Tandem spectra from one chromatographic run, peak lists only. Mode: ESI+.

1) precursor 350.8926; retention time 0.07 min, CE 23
               M/Z relative abundance
-------------------------------------
           59.8880                 26
           90.9766                 63
          174.0977                 25
          186.0293                 29
          282.9051                100
          313.3167                 35

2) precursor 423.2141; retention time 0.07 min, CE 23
               M/Z relative abundance
-------------------------------------
           66.0372                  8
           75.8982                  9
          101.1100                  9
          154.0157                  8
          177.0247                  9
          318.7908                 10
          371.4406                 10
          423.2145                100

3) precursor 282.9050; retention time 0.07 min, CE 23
               M/Z relative abundance
-------------------------------------
           58.0601                100
          256.8575                 97

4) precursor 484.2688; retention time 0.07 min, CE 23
               M/Z relative abundance
-------------------------------------
          110.9933                 59
          143.8781                 48
          233.1311                 50
          252.0620                 46
          333.3047                 51
          484.2743                100

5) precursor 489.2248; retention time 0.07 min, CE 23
               M/Z relative abundance
-------------------------------------
           56.9001                  6
           59.9558                  7
           94.8801                  8
          114.1541                  7
          119.8754                  7
          157.1471                  7
          262.2886                  8
          319.1820                  8
          418.9942                 11
          489.2255                100

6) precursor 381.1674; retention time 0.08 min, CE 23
               M/Z relative abundance
-------------------------------------
           52.9982                  6
           67.0639                  6
           82.1010                  6
          100.9136                  6
          166.8959                  6
          205.7606                  6
          381.1667                100

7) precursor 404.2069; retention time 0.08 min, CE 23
               M/Z relative abundance
-------------------------------------
           52.6510                 74
           53.6605                 78
           58.4793                 75
           59.4454                 77
           63.9120                 84
           76.1740                 83
           94.7210                100
           96.2404                 90
          180.3471                 84
          205.7496                 76
          213.4239                 90
          247.5964                 74
          297.3477                 90
          337.5638                 84

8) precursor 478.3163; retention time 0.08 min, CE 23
               M/Z relative abundance
-------------------------------------
           76.8949                 98
          105.0541                 87
          156.0977                100
          158.2018                 92
          169.0007                 76
          290.1131                 77
          363.6690                 80
          378.9937                 80

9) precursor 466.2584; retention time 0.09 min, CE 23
               M/Z relative abundance
-------------------------------------
           51.4526                 93
           62.6263                 98
           77.2540                 88
          112.5660                100
          116.3843                 76
          150.5757                 87
          195.0915                 88
          209.1545                 88
          415.0243                 98

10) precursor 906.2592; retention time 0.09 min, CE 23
               M/Z relative abundance
-------------------------------------
          204.2221                 36
          220.0003                 36
          355.0696                 66
          413.4815                 38
          429.0901                100
          492.0034                 39
          509.4753                 38

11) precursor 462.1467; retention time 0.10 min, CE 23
               M/Z relative abundance
-------------------------------------
           61.3604                 74
           84.6937                 79
           85.2855                100
           86.8441                 90
          105.4075                 89
          147.4773                 83
          168.4354                 90
          218.5426                 86
          229.9345                 89

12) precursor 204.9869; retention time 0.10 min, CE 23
               M/Z relative abundance
-------------------------------------
           88.9783                 24
           90.9077                  9
          204.9870                100

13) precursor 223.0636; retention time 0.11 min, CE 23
               M/Z relative abundance
-------------------------------------
           67.0256                 15
          175.8636                 16
          207.0325                 19
          223.0634                100

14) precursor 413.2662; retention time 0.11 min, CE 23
               M/Z relative abundance
-------------------------------------
           82.8955                 21
           88.9778                 24
          196.8484                 24
          337.9252                 21
          413.2659                100

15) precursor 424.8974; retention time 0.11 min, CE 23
               M/Z relative abundance
-------------------------------------
           53.9992                 63
          140.1536                 57
          156.0707                 62
          202.0900                100
          304.3395                 62
          397.3599                 63

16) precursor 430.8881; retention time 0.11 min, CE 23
               M/Z relative abundance
-------------------------------------
           69.0627                 34
           74.9557                 45
          233.0556                 40
          302.7740                 45
          351.7794                 42
          361.0260                100
          402.2170                 39

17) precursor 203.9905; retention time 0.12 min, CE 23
               M/Z relative abundance
-------------------------------------
          117.0102                 10
          202.0655                 17
          203.9907                100

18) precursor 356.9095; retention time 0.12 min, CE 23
               M/Z relative abundance
-------------------------------------
           91.0029                 78
          146.8757                100
          160.1000                 91
          199.1149                 94
          284.6912                 99

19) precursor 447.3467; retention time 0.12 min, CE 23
               M/Z relative abundance
-------------------------------------
           89.9286                 60
          218.1311                 66
          231.9225                 65
          239.9356                 81
          246.2941                 82
          274.1023                 64
          429.1461                100

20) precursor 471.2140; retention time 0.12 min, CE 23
               M/Z relative abundance
-------------------------------------
           53.0760                 23
           54.0837                 23
           98.1238                 21
          212.2677                 24
          384.4133                 25
          471.2135                100

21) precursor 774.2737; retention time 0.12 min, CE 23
               M/Z relative abundance
-------------------------------------
           88.9785                100
           92.9688                 75
          101.9756                 69
          105.9219                 80
          248.0387                 70
          259.7795                 71

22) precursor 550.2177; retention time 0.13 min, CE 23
               M/Z relative abundance
-------------------------------------
           64.9125                 74
          114.8644                100
          129.1662                 88
          132.8461                 75
          180.8228                 84
          271.7237                 71
          276.0537                 78
          351.1760                 68
          539.0941                 76

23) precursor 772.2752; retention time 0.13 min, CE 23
               M/Z relative abundance
-------------------------------------
          210.1258                 88
          299.0640                100
          339.7676                 81
          466.8663                 98

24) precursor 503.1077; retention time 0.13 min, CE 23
               M/Z relative abundance
-------------------------------------
           64.0118                 21
          152.1551                 22
          166.9504                 23
          281.0519                 48
          299.0622                100
          355.0083                 21
          359.0280                 52
          415.0365                 75

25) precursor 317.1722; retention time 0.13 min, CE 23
               M/Z relative abundance
-------------------------------------
           50.8418                100
           54.8742                 89
           57.3723                 84
           61.1903                 95
           68.9079                 86
           82.3980                 85
           84.5384                 83
           98.3108                 74
          147.3720                 88
          175.5282                 76
          188.9373                 79
          194.6122                 79
          304.5902                 90

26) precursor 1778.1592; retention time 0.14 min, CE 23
               M/Z relative abundance
-------------------------------------
          255.5742                 80
          267.6522                 83
          269.7948                 74
          278.3622                 94
          341.4583                 75
          361.7610                 76
          367.9145                 83
          425.6149                 88
          436.7589                 95
          711.7144                 85
          724.1763                 94
         1252.0483                100

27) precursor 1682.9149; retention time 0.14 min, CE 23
               M/Z relative abundance
-------------------------------------
          160.8654                 80
          223.2385                 72
          316.1813                 77
          619.0861                 81
          697.2555                 74
         1471.8873                100

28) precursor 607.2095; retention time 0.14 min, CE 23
               M/Z relative abundance
-------------------------------------
           82.9445                 96
          193.9311                 88
          331.2283                100
          479.4186                 87
          580.4845                 96

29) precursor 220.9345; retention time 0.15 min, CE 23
               M/Z relative abundance
-------------------------------------
           90.9766                100
          138.0591                 28
          214.9410                 25

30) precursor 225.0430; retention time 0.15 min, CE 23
               M/Z relative abundance
-------------------------------------
           89.0866                 30
          102.9667                 33
          225.0428                100

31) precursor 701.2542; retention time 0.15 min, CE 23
               M/Z relative abundance
-------------------------------------
           76.0942                 73
          234.0891                 67
          238.0000                 67
          240.0415                 68
          294.0695                 74
          327.3204                 89
          331.8818                100
          480.3272                 78
          520.2188                 98

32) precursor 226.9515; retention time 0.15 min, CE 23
               M/Z relative abundance
-------------------------------------
           78.9631                 99
          102.9360                 77
          195.1421                100

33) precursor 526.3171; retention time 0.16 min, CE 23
               M/Z relative abundance
-------------------------------------
           68.9831                 83
           85.0179                 80
          113.0192                 90
          209.7663                 95
          285.0132                 89
          327.7275                 88
          370.4208                100

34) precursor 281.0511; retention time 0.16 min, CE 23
               M/Z relative abundance
-------------------------------------
           61.0073                 49
           61.9293                 50
           72.0751                 46
           75.8972                 52
          159.1098                 49
          281.0519                100

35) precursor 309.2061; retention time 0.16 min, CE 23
               M/Z relative abundance
-------------------------------------
           89.9782                 88
           90.9818                 91
          104.1126                 93
          149.1618                100
          170.0514                 85
          272.1335                 96

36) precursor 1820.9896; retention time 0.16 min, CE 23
               M/Z relative abundance
-------------------------------------
          164.7181                 50
          202.0888                100
          203.9291                 61
          532.1531                 52
         1638.0856                 70

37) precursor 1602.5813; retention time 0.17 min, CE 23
               M/Z relative abundance
-------------------------------------
          167.4717                 81
          170.4207                 80
          193.6138                 72
          262.6093                 78
          557.1803                100
          561.1678                 88
          608.9933                 79

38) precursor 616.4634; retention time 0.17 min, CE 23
               M/Z relative abundance
-------------------------------------
           66.3317                 82
           66.4557                 84
           99.1756                 82
          163.4273                 78
          213.3362                 78
          513.2736                100

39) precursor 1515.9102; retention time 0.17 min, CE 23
               M/Z relative abundance
-------------------------------------
          202.0887                100
          265.1706                 50
          706.1937                 53
          760.0681                 58
          843.7670                 65
          856.3984                 54
          887.8855                 62

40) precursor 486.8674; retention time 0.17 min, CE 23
               M/Z relative abundance
-------------------------------------
           69.0774                 84
          124.9278                 86
          128.1130                100
          163.9223                 82
          290.7838                 97
          331.0335                 89

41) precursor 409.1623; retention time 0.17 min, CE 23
               M/Z relative abundance
-------------------------------------
           51.3559                 23
           51.5123                 25
           59.8692                 23
          102.4775                 28
          143.5575                 25
          152.5300                 24
          205.7692                 27
          244.3624                 25
          249.4550                 28
          255.3517                 23
          409.1616                100

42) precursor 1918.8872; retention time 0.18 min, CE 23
               M/Z relative abundance
-------------------------------------
          165.1176                 87
          175.1255                 75
          178.7071                 81
          182.7110                 71
          190.9568                 74
          193.7029                 72
          209.5611                 78
          244.4059                 88
          255.8884                 85
          338.8337                 74
          464.4478                 89
          706.7678                 80
         1159.4020                100

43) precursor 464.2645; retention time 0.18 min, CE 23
               M/Z relative abundance
-------------------------------------
           60.9286                 93
           99.9933                 97
          228.9377                 96
          323.2178                100

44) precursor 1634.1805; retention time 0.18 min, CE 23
               M/Z relative abundance
-------------------------------------
          164.0585                 72
          169.8384                 74
          178.3495                 77
          217.1582                100
          246.5282                 71
          469.0898                 72
          558.2917                 88
          585.6797                 85
          836.2650                 92
         1234.3138                 94

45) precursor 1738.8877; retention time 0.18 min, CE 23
               M/Z relative abundance
-------------------------------------
          243.5601                 72
          371.8821                 87
          490.3403                 85
          763.1389                 87
          943.6205                 81
          999.9213                 93
         1177.3124                 83
         1583.2493                100
         1697.1469                 92

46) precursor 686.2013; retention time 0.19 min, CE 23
               M/Z relative abundance
-------------------------------------
           97.0032                 21
          227.0390                 23
          355.0699                 28
          356.0695                 37
          357.0686                 49
          361.0257                 49
          430.0883                 59
          431.0861                 41
          432.0868                100
          542.8110                 23
          571.7867                 23
          618.9045                 22

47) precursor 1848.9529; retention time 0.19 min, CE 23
               M/Z relative abundance
-------------------------------------
          192.5861                 68
          202.8486                 67
          211.6924                 68
          249.6129                 68
          272.7562                 62
          289.0045                 76
          290.0794                 75
          328.7014                 67
          456.4898                 78
          681.6749                100
          722.1512                 82

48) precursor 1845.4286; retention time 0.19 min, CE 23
               M/Z relative abundance
-------------------------------------
          172.5509                 84
          181.7991                 89
          281.5723                 99
          391.6604                 80
          427.1105                 93
          677.9709                100
          776.2007                 94
          819.1384                 88
         1138.7771                 90
         1202.2780                100

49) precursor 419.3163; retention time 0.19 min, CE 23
               M/Z relative abundance
-------------------------------------
           57.2578                 91
           59.4686                100
           64.1926                 83
           66.7618                 84

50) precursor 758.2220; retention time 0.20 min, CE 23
               M/Z relative abundance
-------------------------------------
          149.0455                  7
          167.0557                  5
          221.0842                  8
          225.0433                  7
          239.0948                 19
          281.0510                 33
          295.1039                  9
          299.0615                100
          341.0181                 12
          355.0695                 43
          359.0285                 36
          415.0370                 38
          429.0890                 53
          503.1080                 42

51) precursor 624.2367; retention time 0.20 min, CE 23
               M/Z relative abundance
-------------------------------------
          472.7412                100
          489.8788                 99
          491.4383                 99
          527.6630                 96

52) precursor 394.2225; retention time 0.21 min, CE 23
               M/Z relative abundance
-------------------------------------
           56.9072                100
           66.9926                 95
           91.0248                 87
          142.9298                 97
          218.8873                 91
          266.1009                 98
          298.1968                 92

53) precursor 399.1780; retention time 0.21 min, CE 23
               M/Z relative abundance
-------------------------------------
          151.8065                  2
          198.1539                  3
          345.0171                  3
          391.0981                  2
          399.1777                100

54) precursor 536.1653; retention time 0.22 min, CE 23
               M/Z relative abundance
-------------------------------------
           63.9268                 15
          108.9214                 19
          114.8511                 17
          137.9710                 17
          139.1631                 16
          209.7706                 18
          281.0508                 33
          299.0612                100
          380.2838                 20
          384.2082                 17
          413.4116                 18
          415.0364                 28
          460.3279                 17

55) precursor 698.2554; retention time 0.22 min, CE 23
               M/Z relative abundance
-------------------------------------
          104.9399                 53
          147.9400                 45
          186.9960                 46
          215.1118                 46
          239.0952                 61
          244.0812                 41
          295.1030                 97
          369.1225                100
          454.9170                 51
          505.0020                 50

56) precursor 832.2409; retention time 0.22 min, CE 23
               M/Z relative abundance
-------------------------------------
          137.9265                  6
          221.0845                  9
          239.0940                 11
          261.8140                  6
          281.0504                 13
          296.1050                  6
          299.0620                 18
          355.0697                100
          359.0280                 11
          415.0359                 12
          429.0898                 16
          562.5746                  6
          585.8299                  6
          639.6644                  7

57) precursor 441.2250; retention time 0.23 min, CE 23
               M/Z relative abundance
-------------------------------------
           91.0452                  4
          387.9900                  5
          441.2242                100

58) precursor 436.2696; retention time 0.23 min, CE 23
               M/Z relative abundance
-------------------------------------
           53.0325                 90
           65.9374                 90
           79.9830                 98
           89.1169                100
          158.2077                 95
          256.2218                 99
          318.6931                 93

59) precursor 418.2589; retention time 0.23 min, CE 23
               M/Z relative abundance
-------------------------------------
           59.9278                 81
           88.9035                 97
          147.8834                 92
          190.2116                 89
          198.9632                 90
          275.8958                 99
          293.8112                100

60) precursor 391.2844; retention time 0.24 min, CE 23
               M/Z relative abundance
-------------------------------------
           88.9782                 98
          257.2754                 96
          272.7114                 94
          317.7934                 83
          329.3280                100

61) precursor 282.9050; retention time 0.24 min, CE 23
               M/Z relative abundance
-------------------------------------
           72.2857                 85
           74.6940                 84
           76.5996                 78
           80.8725                100
          130.5157                 87
          227.2363                 97

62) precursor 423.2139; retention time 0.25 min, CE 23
               M/Z relative abundance
-------------------------------------
           57.0660                  7
           82.0207                  8
          136.0286                  8
          138.1536                  8
          295.2501                  8
          423.2146                100

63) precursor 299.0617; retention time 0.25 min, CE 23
               M/Z relative abundance
-------------------------------------
           64.0947                 96
           80.0744                 91
          101.0006                 88
          299.0625                100

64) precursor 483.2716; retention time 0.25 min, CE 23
               M/Z relative abundance
-------------------------------------
           97.9448                 90
          101.0420                 90
          138.1579                100
          261.8000                100

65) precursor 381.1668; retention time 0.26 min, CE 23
               M/Z relative abundance
-------------------------------------
           51.0550                  7
           90.1152                  7
          197.7948                  7
          238.2077                  7
          346.8322                  6
          381.1671                100

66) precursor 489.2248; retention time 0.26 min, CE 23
               M/Z relative abundance
-------------------------------------
           52.1985                  8
           52.5951                  7
           72.8368                  7
           79.4214                  6
           87.4665                  7
           96.2691                  7
          112.8022                  9
          148.5140                  7
          157.5573                  9
          165.6358                  7
          218.1209                  7
          218.6470                  7
          290.6647                  8
          489.2260                100

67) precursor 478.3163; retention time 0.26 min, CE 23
               M/Z relative abundance
-------------------------------------
           69.9857                 95
          112.8800                100
          375.3466                 98
          409.0340                 96

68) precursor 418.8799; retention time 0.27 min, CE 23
               M/Z relative abundance
-------------------------------------
           88.9781                 91
          105.9877                 68
          140.1550                 65
          202.0656                100
          249.2825                 70
          270.7124                 75
          315.3891                 57

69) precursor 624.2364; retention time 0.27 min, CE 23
               M/Z relative abundance
-------------------------------------
           78.9722                 95
           88.9781                 94
          121.9008                 96
          383.6591                100
          500.5089                 92

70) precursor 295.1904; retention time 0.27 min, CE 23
               M/Z relative abundance
-------------------------------------
           55.9024                 48
           65.9827                 52
          168.1592                 61
          202.0889                100

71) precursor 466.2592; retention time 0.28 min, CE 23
               M/Z relative abundance
-------------------------------------
           71.0862                 77
          127.0650                 73
          128.8604                 82
          223.9871                 76
          229.8931                 86
          260.9667                 88
          273.2882                 91
          372.1801                 78
          403.2788                100

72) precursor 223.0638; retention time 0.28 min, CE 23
               M/Z relative abundance
-------------------------------------
           50.9410                 16
           66.0627                 16
          104.1287                 15
          118.8669                 15
          223.0640                100

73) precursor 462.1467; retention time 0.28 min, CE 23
               M/Z relative abundance
-------------------------------------
           54.3404                 79
           59.9285                100
           74.4426                 82
           77.6921                 80
           84.7585                 90
          122.0383                 86
          129.1296                 88
          145.7686                 82
          287.4986                 98
          393.5805                 96

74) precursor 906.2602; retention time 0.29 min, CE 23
               M/Z relative abundance
-------------------------------------
          150.1565                 58
          335.9196                 60
          355.0703                100
          429.0871                 75

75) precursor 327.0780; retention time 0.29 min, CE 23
               M/Z relative abundance
-------------------------------------
          282.1090                 25
          288.0395                 25
          327.0791                100

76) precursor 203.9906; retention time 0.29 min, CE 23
               M/Z relative abundance
-------------------------------------
           47.1891                 12
           48.3501                 13
           50.4621                 12
           61.1965                 13
           63.2603                 12
           67.2005                 12
          145.6905                 14
          203.9905                100

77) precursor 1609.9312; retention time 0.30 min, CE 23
               M/Z relative abundance
-------------------------------------
          150.4196                 77
          154.1595                 75
          161.1275                 73
          198.7218                 75
          218.7544                 79
          372.1592                 71
          627.9498                 75
          793.3246                 84
         1283.0244                100
         1414.1971                 85

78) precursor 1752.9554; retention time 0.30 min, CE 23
               M/Z relative abundance
-------------------------------------
          156.8734                 78
          228.9341                 74
          237.8686                100
          248.8491                 78
          294.1935                 73
          538.0808                 82
          556.3141                 71
          586.8532                 74
          721.7983                 91
          754.4328                 81
          761.5475                 72
          917.8638                 83

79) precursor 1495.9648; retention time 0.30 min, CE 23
               M/Z relative abundance
-------------------------------------
          251.7186                 72
          414.4377                 73
          752.5215                 76
          780.9623                 77
          897.3950                 86
         1267.0990                 76
         1377.7594                100

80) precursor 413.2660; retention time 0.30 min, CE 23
               M/Z relative abundance
-------------------------------------
           70.0209                 20
           82.0224                 18
           86.9832                 19
          202.0658                 31
          236.9485                 22
          286.2722                 19
          359.1414                 20
          410.1306                 17
          413.2668                100

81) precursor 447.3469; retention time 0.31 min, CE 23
               M/Z relative abundance
-------------------------------------
           58.9800                 74
           68.9051                 92
          270.9048                 98
          348.0733                 90
          387.1801                 79
          429.1448                100

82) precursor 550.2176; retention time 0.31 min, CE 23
               M/Z relative abundance
-------------------------------------
           78.0872                 84
           93.9151                 76
          128.9569                 75
          136.0987                 79
          249.3034                100
          304.6758                 98
          368.9509                 79
          413.4847                 87
          428.7409                 82

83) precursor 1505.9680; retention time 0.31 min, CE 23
               M/Z relative abundance
-------------------------------------
          287.6607                 97
          296.0066                 82
          333.6805                 93
          372.4089                 79
          421.8284                 87
          493.9941                 93
          495.8558                 82
          934.2788                 84
         1105.6106                 94
         1214.9357                 81
         1409.5808                100

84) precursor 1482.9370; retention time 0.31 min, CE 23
               M/Z relative abundance
-------------------------------------
          225.2422                 92
          395.4766                 94
          433.8456                 98
          460.3458                 82
          572.9052                 90
          701.9221                100
          828.2563                 93

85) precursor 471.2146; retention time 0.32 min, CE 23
               M/Z relative abundance
-------------------------------------
           58.9906                 19
           88.9889                 19
          126.0340                 16
          174.9141                 16
          291.7069                 16
          404.1613                 19
          471.2149                100

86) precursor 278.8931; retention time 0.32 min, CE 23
               M/Z relative abundance
-------------------------------------
           58.9466                 95
           60.0542                100

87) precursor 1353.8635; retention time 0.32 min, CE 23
               M/Z relative abundance
-------------------------------------
          233.1889                 80
          350.1020                100
          359.1987                 82
          437.1183                 81
          498.0374                 81
          593.1370                 86

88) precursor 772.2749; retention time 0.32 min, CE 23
               M/Z relative abundance
-------------------------------------
           89.9408                 74
          107.9671                 76
          214.1682                 88
          221.0845                100
          223.1966                 87
          658.5239                 82

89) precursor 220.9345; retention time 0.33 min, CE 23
               M/Z relative abundance
-------------------------------------
           90.9765                100
           98.1087                 20
          141.9185                 21

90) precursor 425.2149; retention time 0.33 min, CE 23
               M/Z relative abundance
-------------------------------------
           53.7856                 45
           56.0521                 49
           66.2766                 43
           76.5533                 43
           76.7762                 40
          100.4744                 43
          102.4182                 44
          206.5015                 43
          425.2146                100

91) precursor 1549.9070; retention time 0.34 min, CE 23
               M/Z relative abundance
-------------------------------------
          161.9329                 84
         1162.4408                100
         1305.5345                 81

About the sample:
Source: Homo sapiens
Mass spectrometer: Thermo Orbitrap Exploris 240
Study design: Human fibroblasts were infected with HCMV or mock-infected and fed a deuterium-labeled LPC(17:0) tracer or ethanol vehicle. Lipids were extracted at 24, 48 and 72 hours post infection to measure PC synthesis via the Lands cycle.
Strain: HFF-hTERT fibroblasts
Time: 48 hours post infection
Material: cultured fibroblast cells
Treatment: mock infection
Run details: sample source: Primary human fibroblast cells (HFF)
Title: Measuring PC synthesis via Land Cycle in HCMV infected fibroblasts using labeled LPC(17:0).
